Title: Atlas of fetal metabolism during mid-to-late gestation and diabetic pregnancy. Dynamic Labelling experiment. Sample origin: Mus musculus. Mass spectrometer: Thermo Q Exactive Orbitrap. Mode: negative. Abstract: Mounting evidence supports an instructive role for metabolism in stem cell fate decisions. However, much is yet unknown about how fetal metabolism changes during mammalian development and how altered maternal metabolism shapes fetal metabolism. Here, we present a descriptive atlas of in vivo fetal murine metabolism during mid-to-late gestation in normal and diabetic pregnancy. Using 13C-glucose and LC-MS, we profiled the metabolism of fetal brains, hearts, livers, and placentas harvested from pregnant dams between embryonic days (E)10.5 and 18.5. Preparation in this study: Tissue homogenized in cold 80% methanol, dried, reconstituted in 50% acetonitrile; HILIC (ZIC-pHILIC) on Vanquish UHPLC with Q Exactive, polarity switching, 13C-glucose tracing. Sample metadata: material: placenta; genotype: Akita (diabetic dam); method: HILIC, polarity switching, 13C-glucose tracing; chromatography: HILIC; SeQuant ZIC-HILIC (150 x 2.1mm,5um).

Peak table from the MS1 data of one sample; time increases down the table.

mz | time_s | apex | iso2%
203.0660 | 265 | 1.0e5 | -
113.0230 | 265 | 7.1e4 | -
358.7980 | 265 | 6.9e4 | -
398.7902 | 265 | 4.5e4 | -
137.9391 | 265 | 2.5e4 | -
366.1026 | 265 | 2.1e4 | -
130.0765 | 265 | 2.1e4 | -
159.0284 | 265 | 1.9e4 | -
166.0473 | 265 | 1.9e4 | -
344.8220 | 265 | 1.7e4 | -
341.8191 | 265 | 1.6e4 | -
277.1832 | 265 | 1.5e4 | -
153.0907 | 265 | 1.2e4 | -
75.0073 | 268 | 1.9e5 | -
137.0342 | 268 | 5.3e4 | -
103.0135 | 268 | 3.9e4 | -
317.0929 | 268 | 3.4e4 | -
253.0376 | 268 | 3.0e4 | -
183.0260 | 268 | 2.8e4 | -
414.7642 | 268 | 2.4e4 | -
278.8509 | 268 | 2.4e4 | -
247.9990 | 268 | 2.3e4 | -
221.0655 | 268 | 2.2e4 | -
360.7963 | 268 | 1.9e4 | -
188.0346 | 271 | 6.5e4 | -
342.1213 | 271 | 5.6e4 | -
224.0892 | 271 | 4.6e4 | -
83.0124 | 271 | 4.2e4 | -
204.0089 | 271 | 3.7e4 | -
129.0128 | 271 | 3.5e4 | -
236.9173 | 271 | 3.3e4 | -
220.9821 | 271 | 2.8e4 | -
166.0602 | 271 | 2.8e4 | -
185.1105 | 271 | 2.3e4 | -
374.7718 | 271 | 2.1e4 | -
221.8894 | 271 | 2.0e4 | -
227.0250 | 271 | 1.9e4 | -
198.9989 | 271 | 1.8e4 | -
270.1007 | 271 | 1.7e4 | -
264.1595 | 271 | 1.3e4 | -
155.0447 | 274 | 1.5e5 | -
100.0389 | 274 | 1.2e5 | -
319.0755 | 274 | 1.1e5 | -
294.9923 | 274 | 9.1e4 | -
180.0322 | 274 | 4.4e4 | -
265.1217 | 274 | 4.4e4 | -
335.0495 | 274 | 4.1e4 | -
122.0342 | 274 | 3.2e4 | -
345.0204 | 274 | 2.1e4 | -
404.1658 | 274 | 2.1e4 | -
350.1079 | 274 | 2.1e4 | -
289.0545 | 277 | 1.5e5 | -
322.0590 | 277 | 9.0e4 | -
225.0981 | 277 | 8.4e4 | -
301.1192 | 277 | 7.3e4 | -
293.1134 | 277 | 4.7e4 | -
143.0335 | 277 | 4.6e4 | -
302.0636 | 277 | 4.1e4 | -
240.0632 | 277 | 4.0e4 | -
267.0846 | 277 | 3.6e4 | -
182.0558 | 277 | 3.0e4 | -
157.0240 | 277 | 2.9e4 | -
286.0898 | 277 | 2.8e4 | -
269.2112 | 277 | 2.6e4 | -
360.9946 | 277 | 2.4e4 | -
255.1089 | 277 | 2.3e4 | -
199.0963 | 277 | 2.3e4 | -
178.0531 | 277 | 1.9e4 | -
426.9655 | 277 | 1.9e4 | -
74.9893 | 277 | 1.5e4 | -
259.1289 | 280 | 1.7e5 | -
144.9739 | 280 | 1.4e5 | -
304.1027 | 280 | 1.1e5 | -
160.0964 | 280 | 9.9e4 | -
158.9686 | 280 | 8.7e4 | -
264.1078 | 280 | 7.9e4 | -
406.1327 | 280 | 7.8e4 | -
113.0342 | 280 | 7.1e4 | -
364.0638 | 280 | 7.0e4 | -
116.0655 | 280 | 6.7e4 | -
158.1172 | 280 | 6.5e4 | -
268.0696 | 280 | 6.2e4 | -
247.1651 | 280 | 5.8e4 | -
130.0930 | 280 | 5.3e4 | -
270.0827 | 280 | 4.9e4 | -
192.0322 | 280 | 3.3e4 | -
481.1418 | 280 | 3.2e4 | -
114.9788 | 280 | 2.7e4 | -
402.0192 | 280 | 2.4e4 | -
348.0895 | 280 | 2.3e4 | -
220.1178 | 280 | 2.2e4 | -
307.1037 | 280 | 2.0e4 | -
199.0364 | 280 | 1.8e4 | -
422.1068 | 283 | 2.0e5 | -
281.0878 | 283 | 7.0e4 | -
384.1511 | 283 | 5.4e4 | -
332.0390 | 283 | 3.3e4 | -
84.0076 | 283 | 3.3e4 | -
598.2207 | 283 | 2.9e4 | -
200.1028 | 283 | 2.7e4 | -
328.0643 | 283 | 2.6e4 | -
211.1076 | 283 | 2.6e4 | -
114.0546 | 283 | 2.5e4 | -
279.0976 | 283 | 2.5e4 | -
233.0767 | 283 | 2.3e4 | -
173.9616 | 283 | 2.1e4 | -
152.0702 | 283 | 1.9e4 | -
138.0659 | 283 | 1.8e4 | -
182.9873 | 283 | 1.5e4 | -
171.0760 | 286 | 1.9e5 | -
320.1603 | 286 | 1.4e5 | -
171.0649 | 286 | 1.3e5 | -
373.0979 | 286 | 1.2e5 | -
160.0600 | 286 | 1.1e5 | -
198.9905 | 286 | 8.9e4 | -
127.0749 | 286 | 8.6e4 | -
187.0836 | 286 | 8.3e4 | -
512.1841 | 286 | 8.2e4 | -
281.0299 | 286 | 8.1e4 | -
297.0039 | 286 | 8.1e4 | -
141.0655 | 286 | 7.7e4 | -
128.0702 | 286 | 7.5e4 | -
142.0647 | 286 | 5.6e4 | -
534.1661 | 286 | 4.9e4 | -
134.0807 | 286 | 4.8e4 | -
265.0199 | 286 | 4.6e4 | -
159.0913 | 286 | 4.4e4 | -
157.0967 | 286 | 4.1e4 | -
117.0674 | 286 | 3.5e4 | -
302.0341 | 286 | 3.3e4 | -
434.2101 | 286 | 3.2e4 | -
143.0447 | 286 | 2.9e4 | -
295.1499 | 286 | 2.3e4 | -
236.1042 | 286 | 2.3e4 | -
96.9834 | 286 | 2.2e4 | -
226.1073 | 286 | 2.0e4 | -
266.0885 | 286 | 1.9e4 | -
147.9404 | 286 | 1.9e4 | -
317.1316 | 286 | 1.8e4 | -
215.0549 | 286 | 1.4e4 | -
164.0702 | 289 | 1.9e5 | -
253.0182 | 289 | 1.7e5 | -
433.0614 | 289 | 1.6e5 | 17
300.0093 | 289 | 1.5e5 | -
81.0444 | 289 | 1.4e5 | -
417.0877 | 289 | 1.3e5 | -
256.0195 | 289 | 1.1e5 | -
125.0341 | 289 | 8.7e4 | -
86.0233 | 289 | 6.8e4 | -
629.2627 | 289 | 6.8e4 | -
377.9831 | 289 | 6.6e4 | -
746.3416 | 289 | 6.5e4 | -
181.0352 | 289 | 6.5e4 | -
550.1401 | 289 | 6.2e4 | -
495.0617 | 289 | 6.1e4 | -
238.0088 | 289 | 6.0e4 | -
196.0273 | 289 | 5.6e4 | -
278.0271 | 289 | 5.4e4 | -
168.0400 | 289 | 5.0e4 | -
612.1400 | 289 | 4.8e4 | -
863.4205 | 289 | 4.6e4 | -
139.0056 | 289 | 4.2e4 | -
651.2451 | 289 | 3.7e4 | -
127.0498 | 289 | 3.7e4 | -
729.2184 | 289 | 3.6e4 | -
450.1842 | 289 | 3.4e4 | -
321.9909 | 289 | 3.3e4 | -
240.0455 | 289 | 3.2e4 | -
235.0074 | 289 | 3.1e4 | -
634.1220 | 289 | 3.1e4 | -
227.1026 | 289 | 3.0e4 | -
127.0134 | 289 | 3.0e4 | -
156.0642 | 289 | 2.9e4 | -
244.9305 | 289 | 2.8e4 | -
262.9026 | 289 | 2.7e4 | -
333.1056 | 289 | 2.7e4 | -
239.9671 | 289 | 2.6e4 | -
294.1780 | 289 | 2.6e4 | -
170.0809 | 289 | 2.5e4 | -
134.9716 | 289 | 2.3e4 | -
381.2015 | 289 | 2.3e4 | -
127.9712 | 289 | 2.3e4 | -
201.0758 | 289 | 2.1e4 | -
240.1423 | 289 | 2.1e4 | -
255.1317 | 289 | 2.1e4 | -
209.0654 | 289 | 2.0e4 | -
188.0915 | 289 | 1.9e4 | -
212.0582 | 289 | 1.9e4 | -
165.0630 | 289 | 1.9e4 | -
198.0769 | 289 | 1.8e4 | -
306.0753 | 289 | 1.8e4 | -
215.0913 | 289 | 1.6e4 | -
260.9047 | 292 | 1.9e5 | -
118.0494 | 292 | 8.7e4 | -
116.0659 | 292 | 8.0e4 | -
433.1921 | 292 | 7.6e4 | -
533.0172 | 292 | 6.0e4 | -
271.9935 | 292 | 5.7e4 | -
399.9650 | 292 | 4.9e4 | -
150.9455 | 292 | 4.9e4 | -
650.0960 | 292 | 4.8e4 | -
253.9828 | 292 | 4.7e4 | -
252.0217 | 292 | 4.6e4 | -
667.2185 | 292 | 4.3e4 | -
201.0867 | 292 | 4.1e4 | -
389.0718 | 292 | 4.1e4 | -
154.0606 | 292 | 3.9e4 | -
307.0832 | 292 | 3.8e4 | -
846.2970 | 292 | 3.6e4 | -
517.0432 | 292 | 3.5e4 | -
355.9365 | 292 | 3.5e4 | -
278.0014 | 292 | 3.4e4 | -
309.9493 | 292 | 3.4e4 | -
455.0435 | 292 | 3.2e4 | -
192.1015 | 292 | 2.6e4 | -
572.1212 | 292 | 2.6e4 | -
212.0292 | 292 | 2.6e4 | -
72.9917 | 292 | 2.5e4 | -
319.1498 | 292 | 2.3e4 | -
197.8961 | 292 | 2.3e4 | -
213.0765 | 292 | 2.3e4 | -
116.9622 | 292 | 2.3e4 | -
211.0823 | 292 | 2.2e4 | -
266.9518 | 292 | 2.2e4 | -
242.1135 | 292 | 1.9e4 | -
168.0569 | 292 | 1.9e4 | -
226.9592 | 292 | 1.7e4 | -
353.9387 | 295 | 1.4e5 | -
337.9650 | 295 | 1.4e5 | -
188.9807 | 295 | 1.1e5 | -
108.0188 | 295 | 8.4e4 | -
415.9389 | 295 | 8.3e4 | -
103.0386 | 295 | 7.8e4 | -
246.1085 | 295 | 6.7e4 | -
293.9755 | 295 | 6.3e4 | -
152.0217 | 295 | 6.2e4 | -
338.1080 | 295 | 5.4e4 | -
116.0753 | 295 | 4.7e4 | -
161.0553 | 295 | 3.3e4 | -
202.0821 | 295 | 3.0e4 | -
554.9988 | 295 | 2.4e4 | -
375.9205 | 295 | 2.3e4 | -
116.0766 | 295 | 1.9e4 | -
279.9596 | 295 | 1.7e4 | -
386.1804 | 295 | 1.5e4 | -
453.8947 | 298 | 4.1e4 | -
437.9205 | 298 | 3.9e4 | -
343.1132 | 298 | 2.7e4 | -
130.0496 | 298 | 2.3e4 | -
244.9475 | 298 | 1.9e4 | -
94.9761 | 298 | 1.7e4 | -
119.0334 | 301 | 8.6e4 | -
108.0279 | 301 | 6.8e4 | -
159.0050 | 301 | 2.5e4 | -
223.0271 | 301 | 2.2e4 | -
177.0391 | 301 | 2.1e4 | -
110.0597 | 304 | 9.3e4 | -
155.0005 | 304 | 3.9e4 | -
226.9951 | 304 | 3.0e4 | -
376.1169 | 304 | 2.5e4 | -
132.9220 | 304 | 2.3e4 | -
244.9047 | 304 | 2.2e4 | -
156.0110 | 304 | 2.0e4 | -
155.0699 | 304 | 1.5e4 | -
221.0806 | 304 | 1.4e4 | -
154.0495 | 307 | 1.8e5 | -
136.0389 | 307 | 1.4e5 | -
138.9691 | 307 | 4.8e4 | -
192.0054 | 307 | 4.1e4 | -
254.0330 | 307 | 3.0e4 | -
247.9722 | 307 | 2.5e4 | -
166.0601 | 307 | 2.2e4 | -
329.9179 | 307 | 2.2e4 | -
382.8166 | 307 | 1.8e4 | -
177.0908 | 307 | 1.3e4 | -
222.0970 | 310 | 7.8e4 | -
131.0448 | 310 | 7.1e4 | -
292.1658 | 310 | 6.3e4 | -
241.0931 | 310 | 3.7e4 | -
306.9132 | 310 | 2.7e4 | -
326.8501 | 310 | 2.6e4 | -
206.9102 | 310 | 2.3e4 | -
126.0545 | 310 | 2.2e4 | -
620.6459 | 310 | 1.7e4 | -
208.0966 | 310 | 1.5e4 | -
212.8728 | 310 | 1.4e4 | -
94.0284 | 310 | 1.2e4 | -
163.0597 | 313 | 1.5e5 | -
242.0772 | 313 | 1.5e5 | -
169.0006 | 313 | 9.9e4 | -
116.0656 | 313 | 7.8e4 | -
187.0406 | 313 | 4.6e4 | -
175.0608 | 313 | 3.1e4 | -
127.0386 | 313 | 2.8e4 | -
228.0866 | 313 | 2.8e4 | -
224.9673 | 313 | 2.4e4 | -
166.0166 | 313 | 2.3e4 | -
125.0957 | 313 | 1.4e4 | -
138.0546 | 313 | 1.4e4 | -
178.0528 | 313 | 1.3e4 | -
216.0268 | 317 | 1.4e5 | -
342.8240 | 317 | 1.4e5 | -
172.0366 | 317 | 9.1e4 | -
398.7902 | 317 | 8.5e4 | -
271.1057 | 317 | 7.7e4 | -
125.9583 | 317 | 5.3e4 | -
195.0529 | 317 | 4.9e4 | -
290.0872 | 317 | 4.9e4 | -
144.0651 | 317 | 4.8e4 | -
270.0643 | 317 | 4.7e4 | -
280.0331 | 317 | 3.1e4 | -
116.9536 | 317 | 3.1e4 | -
324.0711 | 317 | 2.4e4 | -
173.0447 | 317 | 2.3e4 | -
218.9833 | 317 | 1.9e4 | -
117.0542 | 317 | 1.8e4 | -
183.9662 | 317 | 1.6e4 | -
391.5698 | 320 | 1.0e5 | -
281.0171 | 320 | 1.0e5 | -
139.0418 | 320 | 9.1e4 | -
784.1473 | 320 | 8.9e4 | -
203.9070 | 320 | 7.2e4 | -
161.9559 | 320 | 6.6e4 | -
269.8790 | 320 | 6.5e4 | -
138.0385 | 320 | 5.8e4 | -
178.9326 | 320 | 5.6e4 | -
479.7303 | 320 | 4.2e4 | -
634.6209 | 320 | 4.0e4 | -
325.8454 | 320 | 3.8e4 | -
117.0674 | 320 | 3.7e4 | -
132.0286 | 320 | 3.2e4 | -
131.0350 | 320 | 3.1e4 | -
554.6733 | 320 | 3.1e4 | -
618.6470 | 320 | 2.6e4 | -
169.0856 | 320 | 2.4e4 | -
183.0398 | 320 | 2.2e4 | -
545.7021 | 320 | 1.9e4 | -
220.0815 | 320 | 1.9e4 | -
196.9047 | 320 | 1.8e4 | -
206.0293 | 320 | 1.6e4 | -
260.8787 | 323 | 1.9e5 | -
222.0195 | 323 | 8.7e4 | -
258.1813 | 323 | 8.3e4 | -
416.7624 | 323 | 8.1e4 | -
439.7383 | 323 | 6.4e4 | -
480.7356 | 323 | 6.0e4 | -
287.8510 | 323 | 5.9e4 | -
266.0098 | 323 | 4.1e4 | -
344.8218 | 323 | 3.5e4 | -
536.7020 | 323 | 3.5e4 | -
458.7542 | 323 | 3.5e4 | -
343.8172 | 323 | 3.3e4 | -
561.6759 | 323 | 3.1e4 | -
650.5942 | 323 | 3.0e4 | -
407.7904 | 323 | 2.9e4 | -
245.0357 | 323 | 2.9e4 | -
425.7626 | 323 | 2.7e4 | -
441.7363 | 323 | 2.7e4 | -
441.8768 | 323 | 2.5e4 | -
256.8690 | 323 | 2.5e4 | -
336.9833 | 323 | 2.3e4 | -
652.5929 | 323 | 2.1e4 | -
463.7567 | 323 | 2.1e4 | -
420.7983 | 323 | 2.0e4 | -
408.7593 | 323 | 1.9e4 | -
350.8195 | 323 | 1.9e4 | -
158.9487 | 323 | 1.7e4 | -
357.7930 | 326 | 2.0e5 | -
512.6832 | 326 | 1.7e5 | -
496.7095 | 326 | 1.5e5 | -
360.7959 | 326 | 1.3e5 | -
432.7358 | 326 | 1.3e5 | -
254.8706 | 326 | 1.2e5 | -
338.8139 | 326 | 1.1e5 | -
514.6812 | 326 | 1.0e5 | -
194.9066 | 326 | 9.8e4 | -
474.7278 | 326 | 8.8e4 | -
320.8422 | 326 | 8.6e4 | -
150.0406 | 326 | 7.8e4 | -
103.0022 | 326 | 7.7e4 | -
498.7075 | 326 | 6.9e4 | -
423.7646 | 326 | 6.9e4 | -
359.7911 | 326 | 6.6e4 | -
552.6757 | 326 | 5.7e4 | -
133.0126 | 326 | 5.3e4 | -
163.0233 | 326 | 5.3e4 | -
124.9866 | 326 | 5.1e4 | -
401.7825 | 326 | 4.6e4 | -
568.6492 | 326 | 4.4e4 | -
286.1873 | 326 | 4.3e4 | -
277.0854 | 326 | 4.2e4 | -
317.8214 | 326 | 4.1e4 | -
612.6388 | 326 | 4.0e4 | -
476.7256 | 326 | 4.0e4 | -
296.8228 | 326 | 3.8e4 | -
392.7829 | 326 | 3.7e4 | -
495.7043 | 326 | 3.3e4 | -
378.7676 | 326 | 3.1e4 | -
359.9316 | 326 | 3.0e4 | -
536.7271 | 326 | 2.8e4 | -
